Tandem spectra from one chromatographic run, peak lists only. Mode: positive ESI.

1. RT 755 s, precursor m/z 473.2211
strong (>30%): 361.1927 417.1588 417.2558 473.2219
medium (5-30%): 117.0099 147.0208 165.0312 229.0026 305.0347 305.1300 361.0961
weak (<5%): 147.1173 210.9921 387.1473

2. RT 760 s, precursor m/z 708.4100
strong (>30%): 621.2051 623.2535
medium (5-30%): 229.2585 437.3247 527.5944 568.3779 624.2164 645.4800 647.5936 651.0161 663.5695 689.6378 690.5206 691.5712

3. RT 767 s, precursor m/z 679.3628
strong (>30%): 661.3477 662.4167
medium (5-30%): 594.3115 616.1555 618.7571 619.4034 620.8682 621.5044 623.3788
weak (<5%): 497.2229 533.0424 536.2950 554.2697 647.3091

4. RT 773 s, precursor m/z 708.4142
strong (>30%): 621.3535 623.2934 624.1409 663.5786 689.5622 690.5353 691.4636
medium (5-30%): 622.2086 632.7574 648.9927 650.6147 673.0652 677.2491 683.0303

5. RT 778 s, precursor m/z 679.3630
strong (>30%): 661.4293 662.5046
medium (5-30%): 291.2614 350.1978 574.2729 580.9880 594.3057 619.4102 620.4726 621.4575 623.4042 630.0347 643.1839 660.3322

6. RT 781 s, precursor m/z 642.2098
strong (>30%): 237.0794 355.0695
medium (5-30%): 223.0642 281.0507 285.0089 299.0602 328.8348 341.0144 343.2218 359.0279 407.9770 494.9142 501.3875 573.8995

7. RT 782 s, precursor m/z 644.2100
strong (>30%): 133.0857 168.0527 180.2021 204.9227 243.7376 357.0671 554.8168 578.5453

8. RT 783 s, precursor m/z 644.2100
strong (>30%): 357.1189 373.0637 595.0420
medium (5-30%): 223.1089 355.0102 356.0916 371.0449 372.1051 445.1500 446.1276 447.0822 459.2734 609.0710 627.4818

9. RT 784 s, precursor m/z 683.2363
strong (>30%): 371.1163 597.9999 623.3069 625.4095 665.4163
medium (5-30%): 338.9893 357.1702 494.2438 620.2071 624.3217 641.2935 655.3014 666.3876 673.7626

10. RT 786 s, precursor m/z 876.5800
strong (>30%): 577.6003 791.2015 859.5286
medium (5-30%): 313.1398 353.0916 632.5507 695.3817 719.3599 778.5538 791.9387 792.5743 799.4075 817.4988 858.3344

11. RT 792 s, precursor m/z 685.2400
strong (>30%): 666.7875 667.5079 668.5828
medium (5-30%): 283.1879 429.1685 430.0956 460.1811 570.3903 600.2451 603.3616 625.0931 626.3231 627.4358 648.5534

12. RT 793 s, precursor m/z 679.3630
strong (>30%): 661.3477 662.3927
medium (5-30%): 339.1664 574.4437 594.0229 603.4838 619.0418 621.2808 623.4191
weak (<5%): 367.1110 594.7980 607.5609 620.2065 643.3086

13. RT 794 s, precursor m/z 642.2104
strong (>30%): 237.0798 355.0700
medium (5-30%): 242.7498 281.0530 285.0102 287.8249 299.0623 331.2811 341.0178 344.3972 430.7291 482.3086 598.1640 615.3763

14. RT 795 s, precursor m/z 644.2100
strong (>30%): 95.8551 135.8954 197.9249 256.9764 311.0765 359.8437 404.6897 437.0703 452.5158 455.7617 611.6143

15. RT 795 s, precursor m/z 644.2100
strong (>30%): 357.0175 373.1790 447.1513 595.0634 627.4731
medium (5-30%): 222.9249 355.0885 356.1666 371.1118 372.1354 459.3232 609.2048 625.7103 626.5441

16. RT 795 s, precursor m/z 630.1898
strong (>30%): 223.0638 355.0701
medium (5-30%): 225.0432 266.9991 281.0509 285.0098 299.0610 341.0172 359.0295
weak (<5%): 149.0446 207.0328 297.0822 371.1014 429.0872

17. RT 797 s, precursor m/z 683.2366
strong (>30%): 623.1489 665.5281
medium (5-30%): 371.1166 511.1458 558.4628 597.2058 598.1114 598.8006 601.1957 609.2549 625.2264 664.6694 666.4495 674.2596

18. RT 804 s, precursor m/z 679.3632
strong (>30%): 619.2722 661.5680 662.3955
medium (5-30%): 299.1274 549.2758 594.0879 618.5156 620.6459 621.3099 623.1899 635.2109 637.9772 660.8715
weak (<5%): 380.2936

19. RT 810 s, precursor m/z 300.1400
strong (>30%): 240.9690 283.2884
medium (5-30%): 80.9998 90.0191 137.1387 154.9514 218.9405 255.2995 256.1835 258.1998 265.0894 269.1273 275.1855 282.2203

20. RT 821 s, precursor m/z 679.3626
strong (>30%): 661.5123 662.5349
medium (5-30%): 336.3742 547.3678 577.2838 594.0571 594.8847 619.5295 621.3512 623.4572 643.5758 646.5894 659.2885 660.5867

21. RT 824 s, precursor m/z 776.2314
strong (>30%): 281.0514 341.0176 355.0700
medium (5-30%): 149.0449 184.0733 223.0638 225.0435 266.9994 285.0098 299.0621 359.0284 371.1030 415.0371 429.0895

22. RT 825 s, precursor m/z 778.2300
strong (>30%): 281.0504 285.0103 299.0619 341.0164 355.0697 356.0710 357.0674
medium (5-30%): 149.0447 223.0638 283.0489 287.0060 343.0155 359.0275 361.0248

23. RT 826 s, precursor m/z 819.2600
strong (>30%): 283.0134 284.0780 380.1872 440.1121 536.4526 677.4474 734.6656
medium (5-30%): 431.4389 557.3056 558.5392 689.6336 776.7837 801.5786 803.1536

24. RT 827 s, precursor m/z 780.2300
strong (>30%): 505.0792 507.0591 744.4900 745.2377
medium (5-30%): 281.0686 283.0833 357.2236 373.0681 431.0949 432.1078 433.0487 447.1288 448.0778 506.1088

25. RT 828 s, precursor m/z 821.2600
strong (>30%): 243.2951 761.5832 762.7061 803.2815
medium (5-30%): 277.8669 380.4378 481.1802 483.1280 581.3113 735.4660 736.1253 778.5767 787.2789 809.6631

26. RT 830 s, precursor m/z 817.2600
strong (>30%): 282.9824 535.2335 576.1945 799.6583
medium (5-30%): 184.1629 265.1932 415.1921 479.3362 520.0525 557.6093 645.5538 687.7521 798.6279 800.5499

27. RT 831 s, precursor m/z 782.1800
strong (>30%): 747.0022 764.4890
medium (5-30%): 281.0242 285.0071 373.1316 431.0726 506.0629 507.1402 508.0352 509.0252 722.4089 723.4047 745.4075

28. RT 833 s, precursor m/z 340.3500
strong (>30%): 305.3379 323.3578
medium (5-30%): 304.3520 322.3646
weak (<5%): 83.1106 98.1055 111.0788 123.1243 164.2006 213.2473 227.2308 242.2795 255.3205 269.3197

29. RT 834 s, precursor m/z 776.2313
strong (>30%): 281.0510 341.0178 355.0699
medium (5-30%): 149.0454 184.0736 223.0637 225.0432 266.9987 285.0095 299.0619 359.0287 371.1013 429.0897 439.2838

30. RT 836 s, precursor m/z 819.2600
strong (>30%): 481.2964
medium (5-30%): 321.2234 339.2896 380.2280 381.3964 482.2592 606.2521 736.6223 738.5516 756.4695 761.5091 776.3797 801.5476 802.8251

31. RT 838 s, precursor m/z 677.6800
strong (>30%): 338.3086 339.3135 340.3127
medium (5-30%): 184.0145 322.2946
weak (<5%): 185.0754 303.3000 321.2650 323.3193 341.1764 619.8276 659.4229 660.2725 661.6124

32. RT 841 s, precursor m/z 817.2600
strong (>30%): 219.1935 283.0033 744.3597 799.5867
medium (5-30%): 183.9817 479.1793 480.2303 496.4290 526.2696 695.6399 696.4874 697.5732 798.5381 800.6293

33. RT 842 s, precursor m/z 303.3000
strong (>30%): 95.0380 121.0340 135.0201 149.0554 163.1026 177.1086 191.1307 205.1212 219.1707 233.1779 247.1902
medium (5-30%): 109.0224 207.2245 221.1256

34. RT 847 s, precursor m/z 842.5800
strong (>30%): 205.1371 657.8379 661.5226 682.6617 697.6033 722.3906 744.4279 757.2797 806.1110 824.5647
medium (5-30%): 639.6911 707.2917 798.4055 808.6086

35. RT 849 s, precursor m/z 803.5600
strong (>30%): 219.1744 220.1778
medium (5-30%): 184.0736 221.1811
weak (<5%): 110.1418 186.9895 209.2563 313.3273 413.2661 544.2476 626.8339 650.6312 695.7234 705.6000

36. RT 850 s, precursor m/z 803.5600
strong (>30%): 219.0515 220.0771
medium (5-30%): 203.0245 204.0200 221.0749 730.3278 785.7787 786.4092
weak (<5%): 413.1625 560.9964 562.1295 618.2265 729.3427 784.9343

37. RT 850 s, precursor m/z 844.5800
strong (>30%): 520.5472 644.2634 759.6127 788.4519
medium (5-30%): 184.0013 303.1313 502.4606 504.5217 681.1537 783.7473 785.6193 787.5921 793.0942 826.6870

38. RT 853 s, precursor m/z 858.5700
strong (>30%): 422.1426 640.3138 673.4513 799.8749 822.3488 840.1318 840.8506
medium (5-30%): 522.9825 604.2804 606.1590 771.1460 773.3599 795.7820 841.5129

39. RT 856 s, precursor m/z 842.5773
strong (>30%): 757.4277 824.6551
medium (5-30%): 524.4249 590.8461 728.3511
weak (<5%): 602.2169 696.6013

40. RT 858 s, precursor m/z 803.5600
strong (>30%): 219.1367 220.1483
medium (5-30%): 203.1165 221.1513 413.2812 730.3788 784.5861 785.9316 786.5427
weak (<5%): 204.2017 561.4426 562.3392 618.3635 729.1407

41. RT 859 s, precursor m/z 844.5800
strong (>30%): 264.2422 502.4746 743.6862 759.5696 788.4183 826.4695
medium (5-30%): 408.2647 520.4274 527.3555 723.5416 781.1292 785.4893 800.3613 814.8218

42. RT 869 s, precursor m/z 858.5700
strong (>30%): 696.0601 773.0861 774.1537 798.3204 799.5562 840.2103 841.4638
medium (5-30%): 367.2935 699.2633 754.5487 761.3749 784.2288 809.3854 833.0662

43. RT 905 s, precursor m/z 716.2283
strong (>30%): 237.0795 341.0177 355.0702 359.0287
medium (5-30%): 149.0449 221.0845 223.0638 225.0428 266.9990 281.0514 285.0097 299.0618 371.1008 429.0886

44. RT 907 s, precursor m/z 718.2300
strong (>30%): 237.0793 341.0179 343.0151 355.0699 356.0706 357.0669
medium (5-30%): 223.0629 238.0803 239.0753 281.0516 285.0092 299.0609 361.0251 431.0849

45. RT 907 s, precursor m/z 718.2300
strong (>30%): 429.0103 430.0178 431.0082 446.9974 668.9836 683.0086
medium (5-30%): 354.9856 356.9812 370.9912 373.1249 444.9844 446.0173 652.9467 667.8199

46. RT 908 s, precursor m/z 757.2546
strong (>30%): 293.2506 419.2002 616.5694 697.2780 698.3835 713.6132 719.6718 721.5929 738.5649 739.3738
medium (5-30%): 418.4462 503.3126 551.2841 625.5997

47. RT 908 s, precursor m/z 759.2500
strong (>30%): 184.0186 740.5134 741.4732
medium (5-30%): 283.0739 356.1608 425.2591 430.0437 503.1870 504.1633 558.9028 618.7220 623.5471 699.3427 700.4681

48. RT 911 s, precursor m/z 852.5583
strong (>30%): 184.0733
medium (5-30%): 99.9190 149.0136 281.8732 287.1643 492.3896 551.2369 578.8595 591.7229 696.4673 771.4681

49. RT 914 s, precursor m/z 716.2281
strong (>30%): 237.0795 341.0175 355.0700 359.0285
medium (5-30%): 149.0445 221.0845 223.0638 225.0423 266.9988 281.0508 285.0096 299.0614 371.1041 429.0893

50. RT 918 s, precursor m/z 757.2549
strong (>30%): 184.0518 616.5381 621.3001 671.9608 697.5070 698.8339 721.5396 739.4904
medium (5-30%): 281.2163 636.8038 696.7261 699.6513 712.9573 738.5447

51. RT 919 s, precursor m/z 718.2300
strong (>30%): 429.0847 431.0493 447.1310 669.1212 683.1503 700.6459
medium (5-30%): 183.9984 371.2114 430.0784 445.0762 446.1437 653.1634 682.4887 699.7455

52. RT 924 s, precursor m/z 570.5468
strong (>30%): 225.1069 272.2206
medium (5-30%): 123.0588 134.9724 136.9883 149.0063 254.2108 271.2929 328.2522 371.1883 496.4413 553.4470
weak (<5%): 121.0535 207.1738

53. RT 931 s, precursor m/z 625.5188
strong (>30%): 95.0853 119.0857 339.2894 625.5128
medium (5-30%): 91.0540 93.0698 105.0699 107.0854 109.1012 121.1012 133.1012 135.1171 203.1800 341.3047

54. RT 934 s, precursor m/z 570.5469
strong (>30%): 225.1700 272.2672
medium (5-30%): 123.1165 135.0822 254.2567 271.2463 328.3121 496.4666 553.4081
weak (<5%): 121.0638 149.0473 151.0669 171.9954 207.1413

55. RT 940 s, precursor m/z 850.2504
strong (>30%): 355.0703
medium (5-30%): 149.0445 223.0641 225.0444 266.9990 281.0515 285.0099 299.0620 341.0180 359.0290 429.0869 673.8706
weak (<5%): 331.1822 847.3500

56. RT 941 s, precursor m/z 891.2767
strong (>30%): 302.9079 570.4435 647.0451 649.4678 706.4133 740.5070 746.4138 793.3625 804.4249 806.0927 812.7028 816.2991 869.1957
medium (5-30%): 608.1496

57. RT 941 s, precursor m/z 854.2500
strong (>30%): 184.0736 283.0197 767.4611
medium (5-30%): 173.1766 267.7021 275.1567 284.0226 355.0729 356.0691 357.0707 358.0687 571.5494 670.4828 841.3654

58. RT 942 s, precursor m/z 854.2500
strong (>30%): 356.9650 818.9597
medium (5-30%): 282.9572 354.9785 355.9757 358.0582 359.0255 371.0204 373.0109 431.0635 447.0503 505.0414 767.4390 817.7181

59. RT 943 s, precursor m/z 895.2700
strong (>30%): 283.0696 635.5557 808.5789 832.2795 835.0230
medium (5-30%): 486.2711 608.8259 626.3077 627.3600 649.5444 652.6772 809.6180 852.5553 868.5070

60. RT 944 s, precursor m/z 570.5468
strong (>30%): 225.1390 272.2715
medium (5-30%): 123.0287 135.0481 149.0499 207.1279 254.2459 271.3039 328.2973 496.4473 514.2286
weak (<5%): 121.0106 136.9895 553.4406

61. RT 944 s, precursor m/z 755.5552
strong (>30%): 184.0736 570.5480
medium (5-30%): 185.0772
weak (<5%): 95.0854 109.1012 121.1013 125.0000 135.1175 225.2217 254.2862 272.2974 299.2581 346.3335 359.3288

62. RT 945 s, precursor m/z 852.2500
strong (>30%): 355.0086 357.0311 817.0273
medium (5-30%): 341.0706 356.0973 371.0470 373.0925 430.1050 431.1295 445.1196 446.1251 447.1503 503.0752 505.0979

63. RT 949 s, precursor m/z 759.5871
strong (>30%): 184.0318 185.0985 281.0820 504.1863 570.5612 572.6821 574.6208 699.0584 700.3112 701.5768 741.6991 742.4825
medium (5-30%): 571.5840 573.5491

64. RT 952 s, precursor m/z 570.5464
strong (>30%): 225.2066 272.3091
medium (5-30%): 123.1022 135.0349 149.1248 271.2556 328.4046 496.5114
weak (<5%): 121.0379 153.0780 163.1488 172.1987 273.1247 514.4401

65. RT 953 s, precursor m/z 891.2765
strong (>30%): 614.7708 631.6694 686.4203 700.6013 831.3121 859.6459 872.5638 873.7637 874.6097 881.8491
medium (5-30%): 463.4933 624.2974 636.3720 689.5531

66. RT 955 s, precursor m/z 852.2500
strong (>30%): 283.1188 355.1124 356.1147 357.1546 372.7781 816.2950 817.1564
medium (5-30%): 281.0918 429.1631 431.0466 505.1851 579.1241 592.5931 792.6524

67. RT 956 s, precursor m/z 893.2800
strong (>30%): 831.6247 875.5063
medium (5-30%): 386.2159 463.4443 607.5743 676.8957 679.1696 699.5201 753.5626 756.7690 808.7706 817.6337 829.8530 833.5673

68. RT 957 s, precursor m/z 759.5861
strong (>30%): 183.9960 281.0544 504.1334 570.5485 699.3878 701.3790 730.0295 742.5045
medium (5-30%): 282.0689 610.5062 638.1282 697.8683 700.3713 741.5831

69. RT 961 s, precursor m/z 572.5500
strong (>30%): 225.1768 226.2323 272.2746 273.3023
medium (5-30%): 123.0542 134.9895 136.1078 150.1768 254.2701 255.2915 274.3151 328.3478 329.3590 497.5227

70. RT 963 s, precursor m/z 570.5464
strong (>30%): 225.2139 272.3291
medium (5-30%): 123.0627 135.0135 149.0727 328.3176 496.5173
weak (<5%): 121.0773 125.0506 137.1501 151.1840 153.1310 172.1094 553.4636

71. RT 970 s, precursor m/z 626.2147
strong (>30%): 223.0638 355.0701
medium (5-30%): 149.0446 225.0434 266.9994 281.0512 285.0100 299.0620 341.0177 359.0289 371.1012 429.0887
weak (<5%): 207.0319 297.0825

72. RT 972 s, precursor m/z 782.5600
strong (>30%): 184.0028 697.4949
medium (5-30%): 185.0256
weak (<5%): 186.0238 725.3621 763.6011

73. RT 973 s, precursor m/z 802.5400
strong (>30%): 146.9819 184.0736 619.4695 743.4620
medium (5-30%): 597.4877 802.5366
weak (<5%): 185.0772 222.0895 463.2219 465.2379 618.4448 661.4797

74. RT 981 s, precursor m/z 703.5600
strong (>30%): 184.0434
medium (5-30%): 185.0470 186.0387 684.5803 685.5518

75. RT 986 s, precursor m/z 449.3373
strong (>30%): 431.3136 433.0533
medium (5-30%): 370.3404 391.2621 419.4301 432.1541
weak (<5%): 207.1088 303.2256 371.2527 376.2156 389.2455 413.4219 414.2979 440.0265

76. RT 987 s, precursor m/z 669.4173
strong (>30%): 611.3092
medium (5-30%): 429.4182 544.6018 546.3677 612.7222 651.5770
weak (<5%): 180.9772 391.1612 482.1487 511.4434 545.7167 609.3593 635.8492 652.2070

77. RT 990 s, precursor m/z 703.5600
strong (>30%): 184.0342
medium (5-30%): 185.0105 186.0202 685.5147
weak (<5%): 684.6620

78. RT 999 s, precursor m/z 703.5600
strong (>30%): 184.0307 185.0187
medium (5-30%): 186.0516 685.5658
weak (<5%): 684.6694 686.4717 703.5702

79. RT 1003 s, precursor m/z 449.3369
strong (>30%): 431.4278
medium (5-30%): 123.1119 295.2251 343.4065 371.1787 389.3294 390.4483 391.3264 403.3918 405.3614 413.4897 419.3547 432.3899 433.1876

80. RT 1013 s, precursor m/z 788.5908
strong (>30%): 184.0734
medium (5-30%): 603.5339
weak (<5%): 110.8982 125.0001 211.2582 218.7519 265.2493 423.0133 479.5819 612.9070 670.4780 734.4562

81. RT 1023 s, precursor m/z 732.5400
strong (>30%): 184.0117
medium (5-30%): 185.0423 186.1375 591.5306
weak (<5%): 470.3198 714.4185 715.6425

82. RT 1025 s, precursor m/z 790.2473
strong (>30%): 184.0736 237.0797 281.0515 285.0100 341.0178 355.0704 359.0287
medium (5-30%): 149.0451 223.0640 225.0433 266.9997 299.0621 415.0390 429.0893

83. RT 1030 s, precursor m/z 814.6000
strong (>30%): 628.7219 629.5735
medium (5-30%): 627.5709 756.5460
weak (<5%): 341.3320 342.3099 715.5884 755.4893 771.2544

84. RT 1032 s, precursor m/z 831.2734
strong (>30%): 184.0089
medium (5-30%): 185.0365 488.4340 506.5386 627.6365 771.6434 772.5692
weak (<5%): 476.5203 489.5515 507.5499 544.6323 576.2073 647.5745 787.9748

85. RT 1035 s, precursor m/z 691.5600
strong (>30%): 184.0734
medium (5-30%): 185.0770 186.0777
weak (<5%): 124.9998

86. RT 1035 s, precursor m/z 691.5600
strong (>30%): 184.0009 184.9986
medium (5-30%): 186.0010 673.5371
weak (<5%): 592.4539 593.4756 672.5349

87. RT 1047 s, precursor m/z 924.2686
strong (>30%): 285.0098 341.0177 355.0702 359.0285
medium (5-30%): 149.0450 207.0324 221.0842 223.0638 225.0428 266.9989 281.0514 299.0618 371.1041 429.0880

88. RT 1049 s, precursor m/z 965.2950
strong (>30%): 803.5075 828.4066 829.4617 879.5214 880.5323
medium (5-30%): 502.5188 620.8027 685.0773 802.4770 872.8622 905.0559 906.3878 915.5627 947.6780

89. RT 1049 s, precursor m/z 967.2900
strong (>30%): 881.4067
medium (5-30%): 478.4354 505.9406 523.0002 621.4031 657.5128 670.3340 778.6834 802.5329 853.1119 882.3605 907.7563 949.6053
weak (<5%): 830.5864

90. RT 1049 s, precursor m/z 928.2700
strong (>30%): 356.9819 429.0101 430.1230 431.0029 893.1975
medium (5-30%): 342.9084 355.0546 356.0635 357.9720 373.0154 431.9849 433.0504 447.0862 892.5958

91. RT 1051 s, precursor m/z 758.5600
strong (>30%): 183.9944
medium (5-30%): 184.9668 185.9708
weak (<5%): 503.2527 698.5361 699.4516

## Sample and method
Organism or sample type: Homo sapiens
Mass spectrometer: LTQ Velos ETD
Preparation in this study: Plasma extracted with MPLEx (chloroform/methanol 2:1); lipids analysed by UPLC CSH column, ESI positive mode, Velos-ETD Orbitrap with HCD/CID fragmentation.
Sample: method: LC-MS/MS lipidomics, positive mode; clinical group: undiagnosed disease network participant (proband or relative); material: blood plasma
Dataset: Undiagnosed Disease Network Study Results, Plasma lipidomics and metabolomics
